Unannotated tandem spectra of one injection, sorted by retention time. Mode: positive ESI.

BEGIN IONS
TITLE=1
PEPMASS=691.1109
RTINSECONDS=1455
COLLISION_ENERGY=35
673.1948 100
490.9100 49
557.0535 49
500.4933 43
643.4946 41
655.0650 33
497.3048 30
647.3224 29
232.2906 29
351.4124 27
557.9629 26
573.1795 23
593.5535 21
672.5012 20
358.8662 15
383.0128 14
431.1699 11
645.0434 9
662.7686 8
346.1282 8
511.5784 8
END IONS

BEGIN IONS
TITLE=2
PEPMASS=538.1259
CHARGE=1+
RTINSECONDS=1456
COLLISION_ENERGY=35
334.0276 100
409.0734 74
306.1049 11
520.2727 11
231.1484 6
317.2086 4
END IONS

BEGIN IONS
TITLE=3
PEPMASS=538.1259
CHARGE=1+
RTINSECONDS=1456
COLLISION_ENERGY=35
334.0491 100
409.0871 83
335.1442 40
410.0939 36
520.1922 11
306.0001 11
521.2776 8
231.0956 6
307.0958 4
317.0650 4
END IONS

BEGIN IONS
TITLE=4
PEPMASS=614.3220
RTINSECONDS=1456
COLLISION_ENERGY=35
595.9598 100
485.4467 70
425.2396 36
584.6616 35
261.2394 33
452.2565 32
552.1130 23
508.2949 21
498.2064 21
597.3466 20
434.1940 20
509.9959 19
187.1671 19
365.3728 17
451.3392 15
548.1908 13
311.2933 11
521.5551 10
463.2155 10
391.9586 7
356.9958 7
383.2506 7
295.2575 6
454.2667 6
460.3943 5
285.9583 5
542.4058 5
END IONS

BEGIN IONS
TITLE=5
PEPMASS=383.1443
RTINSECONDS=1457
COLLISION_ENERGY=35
365.1757 100
263.1508 60
347.1438 13
203.1103 10
221.0201 9
244.9969 9
348.2079 7
217.0760 5
227.1161 5
145.0126 4
329.1445 3
END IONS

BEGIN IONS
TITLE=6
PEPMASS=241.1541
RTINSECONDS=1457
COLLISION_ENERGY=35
196.0511 100
128.0693 31
83.9561 22
144.0463 16
213.1584 7
223.1628 7
195.1386 5
168.1954 4
98.0231 3
END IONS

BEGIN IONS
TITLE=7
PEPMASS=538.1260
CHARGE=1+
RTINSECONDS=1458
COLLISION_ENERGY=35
334.0373 100
409.0925 76
520.1751 12
306.1260 11
231.0643 6
317.1519 6
END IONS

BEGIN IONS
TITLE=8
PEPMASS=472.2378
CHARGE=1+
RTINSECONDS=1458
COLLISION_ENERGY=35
264.0299 100
454.0761 97
426.1242 33
410.0614 25
325.2437 25
368.1191 21
226.2774 16
339.6743 16
427.0844 15
412.3839 14
229.8895 13
406.8858 12
310.3266 11
383.3274 11
382.7005 9
336.2497 9
244.1047 9
330.0282 8
435.5058 8
424.0699 7
144.9547 7
413.1354 7
322.9787 6
193.0239 6
382.0649 6
290.1622 6
357.4225 5
261.1441 5
344.3291 5
286.9182 5
245.0931 5
337.2137 4
209.2141 4
152.1696 4
222.0935 4
324.0346 4
END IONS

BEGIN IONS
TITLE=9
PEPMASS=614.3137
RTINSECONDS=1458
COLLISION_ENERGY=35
481.3558 100
485.3173 89
595.9968 84
565.8417 47
414.0927 46
517.2786 46
499.4444 44
557.6373 42
328.7985 39
437.5374 37
570.2932 35
498.3365 33
244.2757 30
569.5384 30
308.0842 29
249.9097 29
452.0890 26
378.3862 25
305.2745 18
479.1048 16
568.2069 14
527.5140 14
549.6236 13
450.3109 10
413.0829 10
398.9293 8
358.1142 8
506.2963 8
484.1945 6
END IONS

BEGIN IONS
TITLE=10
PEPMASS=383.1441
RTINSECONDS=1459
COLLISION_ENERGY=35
365.2151 100
263.0394 65
347.1681 18
245.1348 11
203.1033 10
220.9924 7
227.1364 7
217.0854 6
348.2646 6
329.0881 4
END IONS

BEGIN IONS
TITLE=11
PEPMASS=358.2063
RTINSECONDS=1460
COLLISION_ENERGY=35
151.1205 100
294.8065 81
196.1081 42
340.6740 38
258.9530 16
313.0402 13
208.8692 10
178.0635 7
258.1833 6
133.0821 4
114.9193 4
109.8936 4
339.0859 3
312.2565 3
END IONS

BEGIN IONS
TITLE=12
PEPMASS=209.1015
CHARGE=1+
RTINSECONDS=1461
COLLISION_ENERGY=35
162.8633 100
191.0359 50
192.0352 27
192.9778 16
180.9578 13
168.0548 12
145.0240 7
167.0587 5
149.0654 4
164.9751 4
177.1427 4
152.9888 4
149.8721 4
147.1217 3
111.1494 3
END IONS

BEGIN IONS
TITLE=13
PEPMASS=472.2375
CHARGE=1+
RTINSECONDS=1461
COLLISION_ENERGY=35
264.0222 100
426.1718 42
294.7075 36
454.4159 32
340.0487 20
174.0204 15
302.8405 15
258.7194 13
357.1054 12
460.4408 12
368.3219 10
463.0900 9
453.1598 9
425.2873 8
337.1199 7
322.9323 7
455.5542 7
408.3209 7
310.2216 7
341.0969 6
437.3399 6
386.2958 6
367.0118 6
358.0272 5
215.9519 5
453.7839 5
244.9687 5
338.1117 5
326.1577 4
380.4028 4
166.9285 4
463.9384 4
222.0358 3
END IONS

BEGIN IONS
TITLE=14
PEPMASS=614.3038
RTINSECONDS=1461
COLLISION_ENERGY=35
596.1635 100
552.3646 75
538.9448 58
383.7085 58
364.0550 50
422.1488 48
498.2149 39
591.5959 35
450.9714 35
482.3653 35
484.2025 33
324.1368 33
441.8797 31
314.8726 29
578.9620 27
363.1743 26
521.1325 24
549.8085 23
408.1357 23
515.7304 22
365.2376 20
269.1433 20
595.4855 19
542.3715 18
395.1940 17
582.2460 17
541.3083 15
393.3850 15
570.0380 13
404.0212 12
508.9925 11
556.4487 11
485.0458 10
382.2922 9
526.7056 7
END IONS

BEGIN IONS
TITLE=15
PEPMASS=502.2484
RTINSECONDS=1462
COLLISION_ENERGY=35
238.9392 100
371.1263 43
163.1460 28
484.1918 24
339.8552 22
258.7878 20
294.9244 13
209.0732 12
264.0492 11
231.2451 10
331.3737 8
387.1398 5
435.9304 5
372.0948 5
466.4279 4
458.9793 4
387.8783 4
325.0765 4
307.0237 4
379.8826 4
299.9792 3
427.0363 3
367.0452 3
END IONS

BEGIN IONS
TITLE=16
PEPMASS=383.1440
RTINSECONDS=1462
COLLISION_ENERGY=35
365.1609 100
263.0776 67
347.1966 15
221.1239 10
245.1408 10
203.0458 9
217.0481 6
227.1343 6
348.1300 3
END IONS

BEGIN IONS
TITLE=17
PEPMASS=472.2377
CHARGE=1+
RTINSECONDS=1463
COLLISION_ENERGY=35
264.1043 100
454.2335 33
426.1336 17
258.7083 15
295.0143 14
340.3367 11
277.1126 9
321.7392 8
391.2309 8
368.1321 8
174.1501 7
244.0942 6
341.3719 6
324.3473 6
447.7223 5
309.6644 5
427.3890 5
323.3792 5
357.0676 5
374.4210 4
213.0854 4
345.0034 4
430.2101 4
305.3148 3
409.2004 3
196.1631 3
END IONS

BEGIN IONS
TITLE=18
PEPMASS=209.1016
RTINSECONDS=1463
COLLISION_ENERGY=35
162.9693 100
191.0473 45
168.0377 23
192.0115 19
193.0374 15
181.0023 13
144.9867 12
176.9772 6
165.0498 3
END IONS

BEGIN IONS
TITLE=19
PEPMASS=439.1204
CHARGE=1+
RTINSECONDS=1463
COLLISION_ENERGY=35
305.1515 100
421.2110 90
420.4746 89
306.1940 68
213.1448 58
321.0599 45
307.1864 33
276.2218 30
351.1042 27
393.1905 27
277.0710 15
372.0058 13
353.0909 13
375.0948 12
394.9174 10
309.0938 9
403.1727 9
408.2990 9
320.1024 9
411.2001 9
356.0587 9
429.7526 8
354.4045 8
392.3473 8
216.0161 7
367.4143 7
291.0964 7
378.3085 7
251.1981 6
424.2974 6
264.1210 6
331.7076 6
333.1019 6
378.9306 5
225.9523 5
307.9508 5
END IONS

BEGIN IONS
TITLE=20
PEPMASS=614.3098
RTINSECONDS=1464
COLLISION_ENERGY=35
595.5535 100
596.3182 72
452.0823 60
356.3171 59
556.5095 52
480.4216 39
362.2114 34
276.1732 33
394.0682 31
479.4855 30
306.1577 29
444.0728 28
415.9470 27
484.8914 24
496.2596 24
465.7008 20
355.0391 20
472.5344 19
200.1792 18
424.3278 18
288.9937 17
395.2528 17
449.1541 16
512.7436 14
570.3949 13
585.2720 13
515.5630 12
410.4984 12
420.1667 11
342.2082 10
505.0096 10
541.1082 9
457.2540 8
542.6038 7
521.9791 7
517.3165 7
END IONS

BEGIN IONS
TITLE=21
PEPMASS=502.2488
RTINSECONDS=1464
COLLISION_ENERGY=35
238.9763 100
370.9187 75
294.9265 37
484.2841 25
208.1708 21
258.9122 18
456.6910 18
224.9990 17
208.8861 16
413.3279 15
325.1379 13
390.9375 12
435.7664 12
163.0035 11
461.0825 9
145.1681 9
382.7196 9
338.1927 8
331.7830 8
408.0658 7
329.2130 7
369.3608 7
387.0665 6
294.2784 6
376.1128 6
466.0953 6
285.1396 6
249.0246 5
366.9730 5
240.7870 5
249.7848 5
440.1476 5
340.1425 4
351.9088 4
485.2189 4
302.2573 4
END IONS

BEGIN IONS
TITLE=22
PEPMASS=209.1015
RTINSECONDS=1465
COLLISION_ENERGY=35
162.8668 100
191.0081 36
192.0647 18
167.9467 18
193.0135 15
181.0585 14
167.0517 7
177.0387 7
145.0242 6
125.0979 5
200.1247 5
165.2150 4
END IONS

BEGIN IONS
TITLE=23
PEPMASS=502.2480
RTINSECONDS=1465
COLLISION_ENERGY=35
370.8931 100
238.8318 98
208.9055 48
340.0498 29
162.8862 28
440.8683 28
483.9636 24
487.3038 20
208.0905 17
485.3856 16
295.2875 16
339.3392 15
435.3990 15
145.1556 12
258.7264 12
431.5081 11
253.1516 11
334.6723 10
395.0134 10
200.0882 9
220.2257 8
446.0163 8
190.9882 7
436.7724 7
169.1120 7
472.1391 7
325.2204 7
367.9858 5
424.2282 5
366.3389 5
237.8091 5
374.2837 4
328.1873 4
492.5898 4
353.1637 4
177.1329 4
END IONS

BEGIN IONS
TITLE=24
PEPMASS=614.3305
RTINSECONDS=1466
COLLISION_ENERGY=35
554.2941 100
579.1063 93
482.7112 78
578.2498 71
582.3911 61
567.7997 46
467.1448 46
570.2151 45
489.8239 44
596.1488 41
535.4905 40
434.3188 32
485.1702 31
588.3788 30
364.3068 26
443.6592 24
480.4680 24
394.2642 23
551.1227 23
432.0724 22
577.3288 21
411.2950 20
351.1086 20
408.0181 19
515.3530 18
356.2334 17
274.2950 16
355.3566 13
320.2126 11
406.2464 11
466.0878 10
559.4915 9
360.9221 8
289.9474 8
552.4814 7
END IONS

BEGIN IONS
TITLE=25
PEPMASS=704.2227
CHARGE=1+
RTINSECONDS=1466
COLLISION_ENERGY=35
364.9782 100
219.1140 51
287.3045 35
450.7422 33
686.2939 30
520.8625 29
558.2571 20
328.9561 19
572.2255 19
597.1064 19
668.1990 16
573.1979 16
415.1431 15
322.2051 14
538.8044 13
660.4691 10
389.0268 10
480.3435 10
347.0005 9
552.1993 9
432.7566 9
269.0686 8
650.9631 8
523.0782 7
303.1343 7
583.3589 6
615.6846 6
588.9428 6
212.9604 6
466.1285 6
457.0635 6
640.4025 5
203.1440 5
632.8105 5
541.0372 5
351.1764 5
END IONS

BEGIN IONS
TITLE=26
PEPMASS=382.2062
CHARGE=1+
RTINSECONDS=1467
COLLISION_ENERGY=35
131.9988 100
235.0782 16
220.0458 12
363.8475 10
277.7592 5
373.0010 4
343.9605 4
332.6721 3
END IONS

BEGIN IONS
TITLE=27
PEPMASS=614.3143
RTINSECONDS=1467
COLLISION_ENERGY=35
595.5308 100
596.4727 78
406.1076 55
395.0050 41
355.8505 33
481.5338 31
384.0834 30
585.2287 26
355.1416 26
518.0123 23
211.2120 21
452.3699 20
423.4396 19
480.2831 18
464.3763 13
287.1399 13
364.1589 13
485.2913 11
566.2687 11
346.1243 10
552.2861 9
316.1694 9
244.3018 9
408.3568 8
345.3401 8
329.2244 8
497.9765 6
450.7737 5
288.3345 5
499.3846 4
267.2093 4
END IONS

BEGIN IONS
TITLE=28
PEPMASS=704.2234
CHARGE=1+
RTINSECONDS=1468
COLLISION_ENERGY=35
364.9063 100
219.1247 37
520.8354 34
347.0601 25
329.0700 23
686.9922 16
287.2236 16
615.1322 14
660.6507 14
668.4240 11
632.6038 10
691.7480 10
223.1451 10
596.5253 10
335.0272 10
518.2591 10
451.0142 8
269.1589 7
273.1698 7
643.9756 7
536.1530 7
415.0897 6
302.2175 6
363.2308 6
538.9999 5
490.4322 5
260.9688 4
438.9866 4
321.8475 4
431.0885 4
196.7923 4
375.1408 4
650.3604 4
517.3686 3
END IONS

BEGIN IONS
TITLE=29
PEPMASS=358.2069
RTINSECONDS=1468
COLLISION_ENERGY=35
150.9397 100
294.9420 56
196.1850 25
178.0429 23
258.8584 19
148.0547 15
313.0204 14
160.0969 12
294.2488 9
208.8817 9
133.0221 4
114.9879 3
258.0406 3
END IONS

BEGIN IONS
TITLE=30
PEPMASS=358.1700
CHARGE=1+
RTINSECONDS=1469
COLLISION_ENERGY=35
151.0862 100
295.0002 56
340.1981 27
196.1517 27
340.8795 19
178.0446 19
312.9733 18
258.9145 13
148.1017 12
160.0762 12
294.2989 12
350.0732 7
208.9420 7
133.0829 4
150.0338 4
END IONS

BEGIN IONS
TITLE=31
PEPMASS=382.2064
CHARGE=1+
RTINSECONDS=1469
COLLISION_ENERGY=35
132.0220 100
220.1237 13
363.9446 10
213.1084 7
235.1530 7
336.1301 4
338.2565 3
253.0049 3
END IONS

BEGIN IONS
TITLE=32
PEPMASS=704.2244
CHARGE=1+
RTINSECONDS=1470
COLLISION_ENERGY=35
364.9255 100
520.8680 41
451.2745 28
287.0053 24
328.8031 20
218.9434 19
378.9797 17
686.7384 16
347.0749 16
415.0151 12
538.3442 12
431.3254 11
268.9053 11
450.6605 10
582.9236 10
457.3132 8
622.7451 8
572.6016 8
217.1263 8
303.1349 7
374.4390 7
503.1067 7
658.0510 7
322.1342 6
273.0073 6
305.1428 6
251.1388 6
571.2358 5
650.8767 5
397.0114 4
369.3132 4
386.9622 4
555.1680 4
504.3615 4
527.9869 4
667.5316 3
END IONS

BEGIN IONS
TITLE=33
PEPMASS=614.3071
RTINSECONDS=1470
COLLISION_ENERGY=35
595.8930 100
568.1415 51
270.1913 48
543.7298 45
406.0665 44
538.6041 41
472.4886 38
451.1853 37
482.1237 34
602.2659 32
584.2336 28
367.2850 26
480.3367 25
526.2606 22
513.3241 21
560.5143 21
331.2660 21
381.3152 21
452.2401 20
484.2627 20
550.2327 18
371.8967 18
596.6718 17
424.3242 17
573.0610 17
496.0905 16
552.4365 16
245.2626 15
383.1031 14
570.5178 14
505.9379 13
529.3220 13
597.9587 12
308.3028 11
366.1891 11
398.6889 10
END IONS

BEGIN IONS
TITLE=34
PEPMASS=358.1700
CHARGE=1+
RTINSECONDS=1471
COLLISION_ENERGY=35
151.0598 100
294.9344 45
340.7451 21
196.0636 19
340.0981 16
312.8850 15
177.9944 15
258.7448 14
160.1203 9
294.2878 8
208.8638 7
148.0969 7
349.7319 7
133.1087 3
END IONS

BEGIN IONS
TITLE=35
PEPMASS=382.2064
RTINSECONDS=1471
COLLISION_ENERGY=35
131.9932 100
364.2656 8
220.0861 8
235.0495 7
213.0716 6
END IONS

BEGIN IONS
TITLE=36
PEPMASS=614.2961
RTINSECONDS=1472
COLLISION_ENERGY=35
595.9044 100
485.1328 92
438.4898 34
405.9088 32
597.3535 32
510.3440 27
499.4108 26
482.5035 25
585.4085 24
395.0860 21
350.9335 19
483.5670 19
458.0784 19
362.8163 18
481.5866 17
408.2515 16
548.1551 15
596.7162 14
443.4548 14
453.5305 13
456.1815 13
539.3102 13
480.1774 11
552.1824 11
386.1908 10
526.3077 10
362.0634 9
578.7153 9
498.5823 8
394.0729 7
411.9091 7
515.4210 7
568.2842 6
364.3990 6
521.2465 4
343.3896 4
END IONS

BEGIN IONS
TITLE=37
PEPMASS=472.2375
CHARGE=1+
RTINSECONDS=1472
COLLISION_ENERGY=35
265.1609 100
263.9262 89
455.1620 68
461.9955 59
245.0378 42
427.1536 40
295.1499 39
295.9446 32
358.6625 31
359.2758 31
341.3770 17
259.8463 17
454.5342 16
360.2624 15
294.3166 14
339.6939 13
425.7648 12
364.4269 12
246.0496 12
446.5018 11
209.8053 11
316.9212 10
286.1982 10
369.2458 10
464.2918 9
383.3093 9
320.9553 8
458.1556 8
338.9597 8
279.3141 8
342.3044 7
350.3488 7
161.1415 7
396.2574 7
242.1758 7
323.9282 6
END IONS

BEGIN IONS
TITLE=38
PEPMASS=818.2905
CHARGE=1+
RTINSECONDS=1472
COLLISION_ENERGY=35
436.1108 100
800.1860 72
347.2151 68
418.2258 50
365.2646 32
269.2657 32
482.7653 29
756.8998 29
733.8473 28
451.3826 23
429.1105 21
329.1554 17
536.5823 16
573.1234 16
650.5030 16
286.7871 15
774.1004 14
432.8618 13
596.4387 12
396.9956 12
652.5759 11
239.1164 11
521.1215 10
503.0356 9
248.1062 8
633.0091 7
316.9514 7
527.9203 6
305.0612 6
782.2784 6
612.3481 5
654.2965 5
END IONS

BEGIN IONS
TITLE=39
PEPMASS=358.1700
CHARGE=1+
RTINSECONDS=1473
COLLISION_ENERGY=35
151.0311 100
294.9871 46
340.9082 21
340.2065 19
312.8748 14
259.0052 12
196.1516 11
258.2892 10
178.0568 9
208.7806 7
160.0365 5
150.1701 5
148.0166 4
195.1236 4
339.1466 4
132.9340 3
END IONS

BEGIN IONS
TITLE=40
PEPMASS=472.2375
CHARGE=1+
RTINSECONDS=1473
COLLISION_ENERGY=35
264.0554 100
245.0579 43
264.9090 37
258.8410 33
296.0538 27
437.1000 27
455.0330 25
461.9342 24
368.9430 24
294.9985 23
339.3630 21
241.1411 19
359.3860 19
427.1652 16
288.7638 16
218.9284 15
229.0528 15
259.8205 13
291.7424 13
416.2949 12
340.2189 12
311.1713 11
340.8735 11
356.9399 9
224.2276 9
351.3009 8
438.1818 8
287.0318 8
447.4113 8
163.1784 7
456.4234 7
385.3060 6
306.1739 5
255.1834 5
271.3044 5
227.1506 5
END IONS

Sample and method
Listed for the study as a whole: Petroselinum crispum, blank sample
Mass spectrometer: LTQ-FT (Thermo Fisher Scientific)
Sample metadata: cultivar: Paramount; tissue: shoot; treatment: cultivation shelf grown; organism: Petroselinum crispum
Project: LC-MS analysis of parsley
Accession: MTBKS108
